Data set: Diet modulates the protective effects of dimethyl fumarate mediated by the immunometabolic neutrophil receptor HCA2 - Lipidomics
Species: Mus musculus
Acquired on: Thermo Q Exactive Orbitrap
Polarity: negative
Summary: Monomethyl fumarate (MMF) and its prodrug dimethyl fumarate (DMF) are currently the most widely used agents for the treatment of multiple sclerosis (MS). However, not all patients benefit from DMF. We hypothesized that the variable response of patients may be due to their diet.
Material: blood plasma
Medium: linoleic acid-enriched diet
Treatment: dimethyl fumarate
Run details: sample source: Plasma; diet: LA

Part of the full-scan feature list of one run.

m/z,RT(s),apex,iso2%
810.537,1080,2.2e5,-
776.545,1080,1.8e5,-
1344.275,1080,1.7e5,37
942.815,1080,1.7e5,25
776.576,1080,1.5e5,58
1334.247,1080,1.4e5,68
808.615,1080,1.3e5,-
731.558,1080,9.0e4,-
771.665,1080,6.9e4,56
1351.182,1080,6.9e4,-
807.569,1080,5.5e4,-
1024.767,1080,5.2e4,-
746.646,1080,5.1e4,-
884.822,1080,4.6e4,-
392.391,1080,4.5e4,-
748.557,1080,4.1e4,-
1004.771,1083,1.4e5,-
756.675,1083,1.0e5,-
728.559,1083,8.7e4,94
1074.776,1083,5.1e4,-
954.757,1083,4.1e4,-
724.649,1083,4.0e4,-
1073.764,1083,3.9e4,-
924.711,1085,4.7e4,-
678.643,1085,4.6e4,-
884.724,1086,2.1e5,18
887.728,1086,1.6e5,19
676.400,1086,1.1e5,-
838.717,1086,6.9e4,-
704.431,1086,6.2e4,37
758.611,1086,6.1e4,-
974.764,1086,4.6e4,-
976.775,1086,4.5e4,-
1125.805,1086,4.0e4,-
890.691,1088,1.5e5,17
1030.791,1088,5.7e4,29
859.670,1090,5.0e4,-
955.717,1090,4.0e4,-
916.708,1092,3.1e5,17
980.776,1092,6.6e4,-
984.696,1092,6.0e4,-
1012.780,1098,5.9e5,-
1080.767,1098,1.1e5,-
1148.755,1098,6.0e4,-
1216.740,1098,4.8e4,-
726.648,1100,8.4e4,-
1011.769,1100,8.1e4,-
1193.805,1100,5.3e4,28
650.649,1102,8.8e5,10
713.645,1102,5.3e5,12
686.626,1102,5.3e5,38
1038.794,1102,1.6e5,-
666.644,1102,7.1e4,-
792.714,1102,5.2e4,-
795.573,1102,4.6e4,-
814.552,1102,4.4e4,-
778.562,1102,3.8e4,-
868.744,1104,1.1e5,-
886.740,1104,4.7e4,-
766.697,1106,9.5e4,-
862.614,1106,8.5e4,25
680.660,1106,6.3e4,-
879.604,1106,4.1e4,-
740.682,1108,2.5e5,12
757.671,1108,7.3e4,-
720.691,1108,3.7e4,-
694.675,1110,2.5e5,-
1151.820,1110,1.3e5,31
730.653,1110,9.4e4,35
985.800,1110,9.0e4,29
1002.785,1110,4.6e4,-
662.649,1111,6.0e5,12
698.626,1111,3.7e5,38
725.645,1111,3.7e5,12
1056.767,1111,2.4e5,30
1011.818,1111,2.1e5,24
938.762,1111,1.5e5,-
724.687,1111,1.5e5,-
1124.754,1111,1.2e5,37
1192.741,1111,9.5e4,33
770.692,1111,7.6e4,-
1260.728,1111,6.2e4,44
738.666,1111,6.0e4,-
1328.714,1111,5.5e4,48
1079.804,1111,5.1e4,-
1396.702,1111,4.8e4,48
1532.677,1111,4.5e4,-
722.671,1111,3.8e4,-
692.660,1114,9.8e4,-
648.368,1114,8.2e4,-
807.571,1114,4.3e4,-
794.728,1114,3.7e4,-
1014.794,1116,3.2e5,-
964.779,1116,1.6e5,-
1082.780,1116,8.1e4,-
812.658,1116,6.0e4,-
870.760,1116,4.6e4,-
1026.778,1116,4.1e4,-
1150.768,1117,3.9e4,-
1010.833,1119,1.7e5,-
